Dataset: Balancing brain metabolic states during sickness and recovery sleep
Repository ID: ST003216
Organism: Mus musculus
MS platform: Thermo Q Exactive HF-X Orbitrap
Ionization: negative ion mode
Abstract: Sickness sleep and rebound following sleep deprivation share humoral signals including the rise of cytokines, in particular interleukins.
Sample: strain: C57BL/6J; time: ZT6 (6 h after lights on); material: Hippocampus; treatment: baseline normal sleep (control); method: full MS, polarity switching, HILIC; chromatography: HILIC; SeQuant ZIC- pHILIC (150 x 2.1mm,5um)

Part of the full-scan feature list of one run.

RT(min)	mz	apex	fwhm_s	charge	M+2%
14.02	165.0192	3.1e5	16	-	-
14.03	350.9080	3.5e5	24	-	-
14.03	174.9437	3.4e5	15	-	-
14.05	101.0607	3.9e6	12	-	-
14.05	143.1076	3.4e6	10	-	-
14.05	174.9760	1.1e6	9	-	-
14.07	96.9695	2.8e6	4	-	-
14.07	174.9377	1.1e6	10	-	-
14.09	84.0090	1.7e6	10	-	-
14.09	174.9505	6.6e5	7	-	-
14.13	101.0243	6.5e5	70	-	-
14.15	174.9752	1.1e6	3	-	-
14.17	219.1752	3.4e6	7	-	-
14.17	134.0471	1.3e6	15	-	-
14.17	156.9619	3.5e5	10	-	-
14.18	93.0345	3.7e6	7	-	-
14.18	94.9902	3.0e6	4	-	-
14.20	138.0196	3.7e6	8	-	-
14.20	214.9365	1.5e6	10	-	-
14.20	174.9519	1.3e6	11	-	-
14.20	350.9086	3.8e5	26	-	-
14.22	156.9425	3.6e5	35	-	-
14.24	156.9299	3.2e5	17	-	-
14.26	87.0450	3.4e6	19	-	-
14.26	143.1076	3.4e6	15	-	-
14.26	129.0919	2.5e6	8	-	-
14.26	73.0294	1.9e6	21	-	-
14.26	790.8316	5.2e5	103	-	-
14.28	101.0607	4.1e6	12	-	-
14.30	174.9752	1.1e6	17	-	-
14.30	174.9623	6.1e5	16	-	-
14.32	73.0294	1.8e6	4	-	-
14.33	94.9902	3.3e6	9	-	-
14.33	176.9606	2.1e6	30	-	-
14.33	214.9365	1.6e6	8	-	-
14.33	174.9392	8.4e5	7	-	-
14.33	801.8219	3.7e5	84	-	-
14.35	94.9805	4.7e6	6	-	-
14.35	129.0920	2.3e6	16	-	-
14.35	171.1390	1.6e6	47	-	-
14.35	374.8660	7.8e5	109	-	-
14.37	115.0763	4.4e6	7	-	-
14.41	94.9902	3.2e6	9	-	-
14.41	174.9364	5.9e5	4	-	-
14.41	902.7578	3.4e5	103	-	-
14.41	156.9613	3.2e5	11	-	-
14.45	219.1752	3.6e6	28	-	-
14.45	96.9695	2.6e6	4	-	-
14.45	179.0559	1.3e6	44	-	-
14.47	115.0763	4.7e6	13	-	-
14.47	78.9590	4.3e6	24	-	-
14.47	112.0515	2.2e6	29	-	-
14.48	174.9377	1.0e6	13	-	-
14.48	350.9086	3.6e5	27	-	-
14.52	238.8915	3.4e6	12	-	-
14.52	176.9606	2.2e6	13	-	-
14.54	84.0090	1.6e6	6	1	-
14.56	156.9622	3.2e5	6	-	-
14.60	121.0293	4.3e6	10	-	-
14.60	94.9902	3.0e6	9	-	-
14.60	166.9935	1.4e6	70	-	-
14.62	101.0606	4.1e6	16	-	-
14.63	87.0450	3.3e6	20	-	-
14.63	84.0090	1.7e6	6	-	-
14.63	174.9745	9.7e5	4	-	-
14.65	143.1076	3.3e6	16	-	-
14.65	129.0919	2.5e6	12	-	-
14.65	174.9519	1.7e6	34	-	-
14.65	174.9367	7.3e5	6	-	-
14.65	174.9493	5.4e5	13	-	-
14.65	156.9420	5.0e5	10	-	-
14.65	350.9083	4.4e5	34	-	-
14.67	121.0294	4.3e6	18	-	-
14.67	73.0294	2.0e6	33	-	-
14.69	174.9528	1.2e6	28	-	-
14.69	165.0191	3.7e5	62	-	-
14.71	96.9695	2.7e6	21	-	-
14.71	89.0243	9.6e5	10	-	-
14.73	179.0559	1.2e6	24	-	-
14.73	174.9377	1.0e6	16	-	-
14.75	93.0344	4.1e6	11	-	-
14.75	78.9590	3.9e6	11	-	-
14.75	219.1752	3.5e6	4	-	-
14.75	129.0920	2.4e6	17	-	-
14.75	550.8303	7.9e5	108	-	-
14.77	174.9747	9.5e5	6	-	-
14.80	138.0195	3.9e6	31	-	-
14.80	238.8916	2.4e6	38	-	-
14.80	176.9606	2.0e6	26	-	-
14.82	157.1232	4.7e6	26	-	-
14.84	115.0763	4.6e6	10	-	-
14.84	78.9590	4.0e6	4	-	-
14.84	94.9902	3.0e6	4	-	-
14.86	219.1753	3.7e6	9	-	-
14.86	112.0515	2.2e6	13	-	-
14.88	134.0471	1.4e6	25	-	-
14.88	234.9357	6.4e5	112	-	-
14.90	101.0607	4.1e6	7	-	-
14.90	138.0195	3.9e6	10	-	-
14.91	174.9522	1.5e6	15	-	-
14.91	174.9387	8.5e5	6	-	-
14.93	143.1076	3.3e6	24	-	-
14.93	726.7945	2.2e6	107	1	-
14.93	174.9758	9.8e5	6	-	-
14.93	966.7962	3.3e5	36	-	-
14.95	96.9695	2.6e6	10	-	-
14.97	156.9497	3.5e5	29	-	-
14.99	121.0294	4.2e6	7	-	-
14.99	94.9902	3.3e6	11	-	-
15.01	78.9590	4.2e6	6	-	-
15.01	219.1753	3.4e6	10	-	-
15.01	87.0451	3.3e6	10	-	-
15.01	73.0294	2.0e6	4	-	-
15.01	171.1390	1.7e6	15	-	-
15.01	174.9748	1.0e6	18	-	-
15.01	350.9089	4.2e5	39	-	-
15.03	101.0607	4.1e6	8	-	-
15.03	96.9695	2.4e6	6	-	-
15.06	93.0345	4.0e6	6	-	-
15.06	129.0920	2.4e6	11	-	-
15.06	179.0559	1.1e6	6	-	-
15.08	121.0294	4.2e6	21	-	-
15.08	96.9695	2.5e6	8	-	-
15.10	174.9519	1.4e6	13	-	-
15.10	89.0243	1.1e6	33	-	-
15.10	252.9339	4.1e5	205	-	-
15.10	156.9425	3.6e5	20	-	-
15.12	219.1753	3.3e6	6	-	-
15.12	174.9749	9.3e5	9	-	-
15.14	101.0607	4.1e6	8	-	-
15.16	93.0344	3.9e6	4	-	-
15.16	171.1390	1.7e6	79	-	-
15.18	78.9590	4.0e6	11	-	-
15.18	176.9606	2.0e6	15	-	-
15.20	135.9449	3.3e5	110	-	-
15.21	93.0345	3.8e6	12	-	-
15.21	143.1076	3.0e6	6	-	-
15.21	219.1753	3.0e6	4	-	-
15.23	96.9695	2.5e6	8	-	-
15.23	84.0090	1.6e6	13	-	-
15.23	174.9609	1.1e6	21	-	-
15.23	216.9251	4.9e5	86	-	-
15.23	156.9499	3.3e5	11	-	-
15.25	138.0195	3.5e6	6	-	-
15.25	94.9902	2.9e6	16	-	-
15.27	129.0920	2.5e6	23	-	-
15.27	101.0243	7.0e5	137	-	-
15.29	101.0607	4.3e6	9	-	-
15.29	219.1753	3.4e6	8	-	-
15.29	214.9365	1.3e6	6	-	-
15.29	174.9374	9.5e5	6	-	-
15.31	143.1076	3.3e6	4	-	-
15.31	112.0515	2.0e6	3	-	-
15.31	174.9741	7.0e5	4	-	-
15.33	134.0471	1.3e6	7	-	-
15.35	174.9751	9.6e5	8	-	-
15.36	78.9590	3.9e6	11	-	-
15.36	93.0345	3.9e6	8	-	-
15.36	143.1076	3.3e6	3	-	-
15.36	87.0451	3.2e6	19	-	-
15.36	112.0515	1.9e6	18	-	-
15.36	93.0012	9.5e5	16	-	-
15.36	165.0191	3.6e5	45	-	-
15.38	101.0607	4.4e6	8	-	-
15.38	138.0195	3.6e6	23	-	-
15.38	73.0294	2.1e6	25	-	-
15.38	174.9525	1.1e6	16	-	-
15.38	116.9284	7.2e5	231	-	-
15.38	156.9429	3.8e5	6	-	-
15.40	174.9523	1.2e6	18	-	-
15.40	174.9368	7.7e5	3	-	-
15.40	350.9089	3.8e5	37	-	-
15.44	219.1753	3.0e6	7	-	-
15.46	84.0090	1.8e6	15	-	-
15.46	234.9357	7.0e5	48	-	-
15.48	174.9378	9.2e5	12	-	-
15.50	87.0450	3.1e6	10	-	-
15.50	96.9695	2.4e6	20	-	-
15.50	134.0471	1.3e6	10	-	-
15.50	156.9501	3.5e5	9	-	-
15.51	174.9751	9.4e5	14	-	-
15.53	101.0606	4.2e6	25	-	-
15.53	392.8767	1.4e6	217	-	-
15.55	157.1232	4.3e6	19	-	-
15.55	78.9590	3.8e6	5	-	-
15.55	143.1076	3.1e6	11	-	-
15.55	176.9606	1.9e6	26	-	-
15.59	96.9695	2.4e6	11	-	-
15.59	134.0470	1.3e6	34	-	-
15.61	219.1752	3.3e6	8	-	-
15.61	87.0450	3.1e6	5	-	-
15.61	129.0919	2.4e6	10	-	-
15.63	93.0344	4.1e6	28	-	-
15.63	78.9590	3.8e6	20	-	-
15.63	73.0294	1.9e6	25	-	-
15.63	174.9521	1.2e6	17	-	-
15.63	174.9759	9.1e5	3	-	-
15.63	174.9387	7.6e5	5	-	-
15.63	350.9080	3.4e5	15	-	-
15.63	350.9102	3.2e5	9	-	-
15.65	94.9901	2.6e6	6	-	-
15.65	112.0515	2.0e6	18	-	-
15.65	174.9525	1.1e6	15	-	-
15.67	93.0012	8.9e5	63	-	-
15.67	713.8404	3.2e5	11	-	-
15.68	548.8664	3.7e6	9	1	4
15.68	100.9854	1.0e6	5	-	-
15.68	174.9747	8.9e5	5	-	-
15.68	724.8321	7.5e5	8	-	-
15.68	88.0403	4.3e5	50	-	-
15.70	746.8138	7.4e5	6	-	-
15.72	91.0220	4.6e6	5	-	-
15.72	87.0450	3.1e6	7	-	-
15.72	94.9902	2.8e6	8	-	-
15.72	570.8483	2.1e6	7	-	-
15.72	144.9752	1.0e6	3	-	-
15.72	234.9233	9.2e5	174	-	-
15.74	394.8841	4.1e6	7	-	-
15.74	592.8305	1.9e6	6	-	-
15.74	174.9750	6.4e5	14	-	-
15.74	768.7956	5.2e5	6	-	-
15.74	188.9390	4.7e5	3	-	-
15.74	790.7772	4.6e5	5	-	-
15.74	669.8222	3.4e5	5	-	-
15.74	680.8133	3.2e5	5	-	-
15.76	121.0293	3.9e6	9	-	-
15.76	416.8663	3.9e6	6	-	-
15.76	636.7947	1.5e6	5	-	-
15.76	614.8125	1.4e6	6	-	-
15.76	122.9674	1.1e6	3	-	-
15.76	174.9529	7.4e5	11	-	-
15.76	526.8306	3.4e5	3	-	-
15.78	438.8481	2.8e6	6	-	-
15.78	460.8303	1.9e6	6	-	-
15.78	427.8573	1.1e6	6	-	-
15.78	658.7754	1.0e6	19	-	-
15.78	680.7584	8.7e5	5	-	-
15.78	500.8227	6.5e5	6	-	-
15.78	559.8036	6.4e5	5	-	-
15.78	548.8125	6.2e5	5	-	-
15.78	471.8215	6.2e5	3	-	-
15.78	537.8214	6.1e5	6	-	-
15.78	570.7943	6.1e5	5	-	-
15.78	478.8405	5.6e5	6	-	-
15.78	359.8715	5.6e5	6	-	-
15.78	482.8124	5.2e5	6	-	-
15.78	581.7855	4.9e5	5	-	-
15.78	339.8750	4.6e5	6	-	-
15.78	328.8843	4.5e5	6	-	-
15.78	647.7861	4.2e5	5	-	-
15.78	669.7677	3.2e5	5	-	-
15.80	335.8756	1.0e6	6	-	-
15.80	456.8305	9.7e5	6	-	-
15.80	179.0559	9.6e5	34	-	-
15.80	467.8215	9.4e5	6	-	-
15.80	403.8482	9.2e5	5	-	-
15.80	116.9284	9.0e5	24	-	-
15.80	392.8574	8.9e5	6	-	-
15.80	478.8124	8.1e5	6	-	-
15.80	535.7945	8.0e5	5	-	-
15.80	414.8393	7.6e5	6	-	-
15.80	566.7944	6.0e5	7	-	-
15.80	524.8036	5.5e5	5	-	-
15.80	291.8989	5.2e5	8	-	-
15.80	544.8124	4.9e5	7	-	-
15.80	599.7680	4.4e5	5	-	-
15.80	588.7769	4.2e5	6	-	-
15.80	412.8536	4.0e5	5	-	-
15.80	302.8897	3.5e5	6	-	-
15.82	399.8485	1.8e6	8	-	-
15.82	452.8309	1.7e6	8	-	-
15.82	419.8449	1.6e6	6	-	-
15.82	80.0117	1.4e6	6	-	-
15.82	346.8665	1.4e6	7	-	-
15.82	388.8578	1.2e6	8	-	-
15.82	525.8092	1.2e6	7	-	-
15.82	531.7946	8.3e5	6	-	-
15.82	584.7772	7.2e5	5	-	-
15.82	366.8627	7.0e5	6	-	-
15.82	520.8035	5.5e5	6	-	-
15.82	637.7594	5.5e5	6	-	-
15.82	604.7734	5.2e5	7	-	-
15.82	610.7584	4.2e5	6	-	-
15.82	546.7854	4.2e5	5	-	-
15.82	657.7551	3.8e5	7	-	-
15.82	551.7909	3.5e5	6	-	-
15.82	441.8398	3.3e5	12	-	-
15.82	573.7859	3.3e5	6	-	-
15.83	268.9241	4.3e6	5	-	-
15.83	143.1075	2.8e6	5	-	-
15.83	184.9677	2.7e6	5	-	-
15.83	320.8853	1.3e6	18	-	-
15.83	536.8133	1.2e6	19	-	-
15.83	558.7951	1.2e6	15	-	-
15.83	505.8128	1.2e6	8	-	-
15.83	472.8270	1.1e6	7	-	-
15.83	664.7601	9.6e5	9	-	-
15.83	578.7914	4.4e5	8	-	-
15.83	194.9056	3.6e5	10	-	-
15.85	426.8491	2.8e6	16	1	-
15.85	446.8455	2.4e6	16	-	-
15.85	129.0919	2.3e6	14	-	-
15.85	287.8991	7.5e5	19	-	-
15.85	611.7776	7.0e5	9	-	-
15.85	631.7741	6.5e5	9	-	-
15.85	717.7424	6.3e5	7	-	-
15.85	600.7869	4.8e5	7	-	-
15.85	612.1169	3.3e5	7	-	-
15.85	700.0815	3.2e5	5	-	-
15.87	479.8313	2.3e6	16	1	-
15.87	340.8811	2.0e6	16	-	-
15.87	145.9833	1.5e6	4	-	-
15.87	499.8277	9.0e5	15	-	-
15.87	753.4036	4.0e5	6	-	-
15.87	647.4387	3.5e5	7	-	-
15.87	660.7701	3.3e5	6	-	-
15.87	684.7563	3.2e5	7	-	-
15.89	393.8632	3.2e6	16	-	-
15.89	373.8670	3.0e6	17	1	-
15.89	585.7960	1.7e6	15	-	-
15.89	638.7783	1.4e6	13	-	-
15.89	691.7606	1.2e6	13	-	-
15.89	552.8101	1.1e6	15	-	-
15.89	521.8226	1.1e6	16	-	-
15.89	605.7924	1.0e6	15	-	-
15.89	532.8136	6.5e5	13	-	-
15.89	764.7392	6.5e5	12	-	-
15.89	770.7248	6.4e5	9	-	-
15.89	771.4044	5.6e5	12	-	-
15.89	788.7255	5.1e5	9	-	-
15.89	642.7790	4.2e5	17	-	-
15.89	802.0564	3.6e5	6	-	-
15.89	594.7960	3.5e5	12	-	-
15.89	731.4126	3.4e5	10	-	-
15.91	744.7433	9.2e5	12	-	-
15.91	700.7610	7.1e5	12	-	-
15.91	714.0914	6.2e5	11	-	-
15.91	678.7704	6.0e5	11	-	-
15.91	784.7355	5.0e5	10	-	-
15.91	749.4132	4.7e5	10	-	-
15.91	842.0468	4.6e5	10	-	-
15.91	630.1178	4.3e5	13	-	-
15.93	665.4394	6.6e5	12	-	-
15.93	696.7704	5.4e5	10	-	-
15.93	162.9762	5.3e5	8	-	-
15.93	162.9556	4.6e5	8	-	-
15.93	100.9934	4.1e5	8	-	-
15.93	643.4485	4.1e5	13	-	-
15.93	850.7072	4.0e5	10	-	-
15.93	122.9704	3.1e5	4	-	-
15.93	692.2620	3.1e5	9	-	-
15.95	102.9897	5.5e5	17	-	-
15.95	627.7873	5.0e5	15	-	-
15.95	228.9379	4.9e5	13	-	-
15.95	844.7223	4.2e5	10	-	-
15.97	101.0606	3.9e6	4	-	-
15.97	453.8499	1.2e6	12	-	-
15.97	112.9854	6.6e5	242	-	-
15.97	877.7077	4.7e5	11	-	-
15.97	84.9906	4.4e5	13	-	-
15.97	767.4137	3.9e5	9	-	-
15.97	234.9170	3.6e5	17	-	-
15.97	860.0473	3.3e5	11	-	-
15.98	272.9215	4.8e6	12	-	-
15.98	115.0763	4.3e6	8	-	-
15.98	236.9309	3.8e6	22	-	-
15.98	312.9140	3.7e6	12	-	-
15.98	718.7614	2.6e6	11	1	-
15.98	324.8846	2.6e6	21	-	-
15.98	298.9053	2.4e6	20	-	-
15.98	665.7792	2.3e6	11	1	-
15.98	824.7262	2.2e6	11	1	-
15.98	579.8105	2.2e6	12	-	-
15.98	632.7929	2.0e6	11	-	-
15.98	685.7752	1.9e6	11	1	-
15.98	202.9524	1.8e6	12	-	-
15.98	84.0090	1.6e6	39	-	-
15.98	470.8413	1.5e6	19	-	-
15.98	314.8997	1.4e6	10	-	-
15.98	771.7435	1.3e6	11	-	-
15.98	484.8501	1.1e6	11	-	-
15.98	526.8282	9.7e5	11	-	-
15.98	930.6908	9.6e5	10	-	-
15.98	791.7399	9.2e5	10	-	-
15.98	754.0835	8.8e5	9	-	-
15.98	368.3834	8.7e5	10	-	-
15.98	401.3693	8.7e5	12	-	-
15.98	190.9548	8.4e5	11	-	-
15.98	683.4400	8.0e5	9	-	-
15.98	342.8951	7.7e5	20	-	-
15.98	654.7881	6.7e5	9	-	-
15.98	797.7254	6.5e5	12	-	-
15.98	302.9026	6.5e5	16	1	-
15.98	250.9395	6.3e5	11	-	-
15.98	736.0827	6.2e5	11	-	-
15.98	789.4043	5.2e5	7	-	-
15.98	420.8639	4.6e5	4	-	-
15.98	613.2981	4.3e5	9	2	-
15.98	897.7040	3.8e5	9	-	-
15.98	648.1183	3.6e5	7	-	-
